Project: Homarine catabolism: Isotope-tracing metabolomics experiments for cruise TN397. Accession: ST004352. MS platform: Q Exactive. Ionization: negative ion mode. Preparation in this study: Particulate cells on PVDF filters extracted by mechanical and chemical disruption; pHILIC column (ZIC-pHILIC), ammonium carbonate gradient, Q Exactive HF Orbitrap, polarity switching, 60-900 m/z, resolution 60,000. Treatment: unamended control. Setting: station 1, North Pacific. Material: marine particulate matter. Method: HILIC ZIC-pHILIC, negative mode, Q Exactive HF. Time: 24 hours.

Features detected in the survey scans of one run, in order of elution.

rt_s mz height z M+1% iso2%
173 61.0052 6.0e4 - - -
174 215.0096 4.6e4 - - -
175 221.1548 5.6e4 - - -
176 61.0270 9.7e4 - - -
176 96.9838 4.6e4 - - -
176 117.0547 4.5e4 - - -
176 80.0107 4.1e4 - - -
177 238.1280 5.3e4 - - -
177 215.0934 4.1e4 - - -
178 246.0574 5.2e4 - - -
178 79.9562 4.7e4 - - -
178 182.0467 4.3e4 - - -
179 115.0139 4.3e4 - - -
179 174.0780 1.5e5 - - -
179 94.9939 7.5e4 - - -
179 197.0828 4.1e4 - - -
182 162.0779 1.9e5 - - -
182 123.0667 1.8e5 - - -
182 94.0400 1.3e5 - - -
182 117.0195 1.2e5 - - -
182 119.0354 7.3e4 - - -
182 115.0503 5.2e4 - - -
182 116.0343 5.1e4 - - -
182 152.0822 4.3e4 - - -
183 84.0192 1.8e5 - - -
183 96.0444 5.6e4 - - -
183 248.7667 5.6e4 - - -
183 249.1778 4.8e4 - - -
183 91.0390 4.2e4 - - -
184 61.0175 4.7e5 - - -
184 133.9909 1.1e5 - - -
185 61.0032 1.7e5 - - -
188 139.0505 6.7e4 - - -
188 185.9491 5.2e4 - - -
189 473.2832 5.0e4 - - -
189 97.9721 4.5e4 - - -
189 99.0440 4.2e4 - - -
190 102.0550 1.9e5 - - -
191 117.0192 1.1e5 - - -
191 172.0704 5.4e4 - - -
191 131.0435 5.1e4 - - -
191 230.1049 5.0e4 - - -
191 143.0705 4.5e4 - - -
192 176.0825 4.3e4 - - -
193 146.0545 7.2e4 - - -
193 199.1701 6.2e4 - - -
193 178.0617 5.3e4 - - -
195 196.0626 6.1e4 - - -
196 154.0615 5.7e4 - - -
196 176.0937 4.7e4 - - -
197 210.0593 1.0e5 - - -
197 164.0459 7.3e4 - - -
197 241.0846 5.2e4 - - -
197 228.0699 4.5e4 - - -
197 176.0573 4.2e4 - - -
198 134.0545 3.9e4 - - -
199 61.0358 1.1e5 - - -
199 243.0181 7.7e4 - - -
199 169.0513 6.4e4 - - -
199 158.0546 5.8e4 - - -
199 170.0467 3.9e4 - - -
200 234.0701 2.5e5 1 20 -
200 173.0452 1.8e5 - - -
200 112.9982 1.6e5 - - -
200 145.0135 6.7e4 - - -
200 117.0910 5.5e4 - - -
200 127.0391 5.1e4 - - -
200 237.0893 4.5e4 - - -
200 137.0541 4.0e4 - - -
201 149.0541 6.0e4 - - -
202 248.7665 7.8e4 - - -
202 211.9125 6.3e4 - - -
202 105.9825 5.2e4 - - -
203 96.0193 6.3e4 - - -
203 289.0935 6.2e4 - - -
204 215.0560 3.7e5 - - -
204 249.1783 5.0e4 - - -
204 212.2356 4.0e4 - - -
205 203.0560 1.0e5 - - -
205 149.0826 9.2e4 - - -
205 189.0891 5.2e4 - - -
206 94.0400 1.3e5 - - -
206 93.0196 6.2e4 - - -
206 228.0889 4.1e4 - - -
207 213.0892 9.2e4 - - -
207 204.0888 8.3e4 - - -
207 187.0733 6.0e4 - - -
207 83.0433 6.0e4 - - -
207 126.0300 5.2e4 - - -
207 61.0430 5.1e4 - - -
207 200.0573 4.9e4 - - -
208 76.9869 4.6e5 - - -
208 117.0194 9.5e4 - - -
208 96.0444 5.3e4 - - -
209 94.0036 8.0e4 - - -
209 61.0101 5.7e4 - - -
209 85.0032 5.5e4 - - -
209 150.0301 5.0e4 - - -
209 147.0557 4.8e4 - - -
209 126.0664 4.7e4 - - -
209 185.0459 4.4e4 - - -
209 90.9703 4.1e4 - - -
210 95.9791 2.7e5 - - -
210 213.0737 9.0e4 - - -
210 199.1701 5.8e4 - - -
210 170.9963 7.7e4 - - -
210 125.0711 7.1e4 - - -
210 263.0775 6.0e4 - - -
210 238.1279 5.2e4 - - -
211 214.0807 8.8e4 - - -
212 104.0707 6.7e4 - - -
214 75.0440 5.6e4 - - -
214 143.0705 4.8e4 - - -
215 228.0699 5.4e4 - - -
216 248.7666 7.1e4 - - -
216 171.1385 5.7e4 - - -
216 211.9123 4.3e4 - - -
216 473.2837 4.1e4 - - -
217 160.9719 8.8e4 - - -
217 169.0514 6.4e4 - - -
218 76.9869 3.9e5 - - -
218 110.9747 2.9e5 - - -
218 116.0343 4.3e4 - - -
218 108.0444 4.1e4 - - -
219 122.0350 4.7e5 - - -
219 159.0293 1.2e5 - - -
219 61.0047 1.0e5 - - -
219 119.0354 6.6e4 - - -
219 176.0825 5.0e4 - - -
220 117.0195 7.4e4 - - -
220 243.1000 5.4e4 - - -
220 191.0570 4.4e4 - - -
220 205.0722 4.2e4 - - -
220 84.9501 2.6e5 - - -
220 122.0238 7.9e4 - - -
221 95.0240 4.1e5 - - -
221 139.0616 4.6e4 - - -
221 185.0458 4.0e4 - - -
222 61.0271 1.0e5 - - -
222 135.9701 9.4e4 - - -
222 111.0077 7.6e4 - - -
222 109.9410 7.4e4 - - -
222 213.0738 6.8e4 - - -
222 137.0711 4.7e4 - - -
223 79.9562 4.3e4 - - -
224 99.0553 4.9e4 - - -
224 151.0392 4.1e4 - - -
225 100.9846 8.8e4 - - -
225 61.0367 8.4e4 - - -
226 76.9689 4.3e5 - - -
226 336.3278 7.6e4 - - -
227 168.9989 1.0e5 - - -
227 165.0551 4.9e4 - - -
230 155.0012 7.0e4 - - -
230 61.0104 5.2e4 - - -
230 80.0107 4.5e4 - - -
231 61.0015 2.2e5 - - -
232 93.0083 4.4e5 - - -
232 108.0193 4.1e5 - - -
232 69.0083 3.9e5 - - -
232 121.0398 3.1e5 - - -
232 134.0715 2.8e5 - - -
232 84.0192 2.8e5 - - -
232 113.0347 2.7e5 - - -
232 125.0347 2.4e5 - - -
232 104.0244 2.2e5 - - -
232 161.0462 2.2e5 - - -
232 146.0352 2.0e5 - - -
232 137.0348 2.0e5 - - -
232 98.0349 1.9e5 - - -
232 202.0732 1.9e5 - - -
232 94.0400 1.9e5 - - -
232 137.0460 1.8e5 - - -
232 72.9919 1.7e5 - - -
232 94.0036 1.6e5 - - -
232 164.0459 1.5e5 - - -
232 112.0506 1.5e5 - - -
232 139.0505 1.4e5 - - -
232 117.0199 1.4e5 - - -
232 179.0570 1.4e5 - - -
232 80.0243 1.4e5 - - -
232 138.0301 1.4e5 - - -
232 200.0939 1.3e5 - - -
232 93.0196 1.3e5 - - -
232 140.0457 1.2e5 - - -
232 101.0346 1.1e5 - - -
232 191.0934 1.1e5 - - -
232 154.0615 1.1e5 - - -
232 126.0300 1.1e5 - - -
232 123.0303 9.8e4 - - -
232 115.0503 9.0e4 - - -
232 97.0033 7.7e4 - - -
232 112.0394 7.6e4 - - -
232 96.0193 7.6e4 - - -
232 178.0616 6.8e4 - - -
232 129.0297 6.7e4 - - -
232 134.0545 6.5e4 - - -
232 211.0736 6.0e4 - - -
232 85.0032 5.7e4 - - -
232 151.0506 5.5e4 - - -
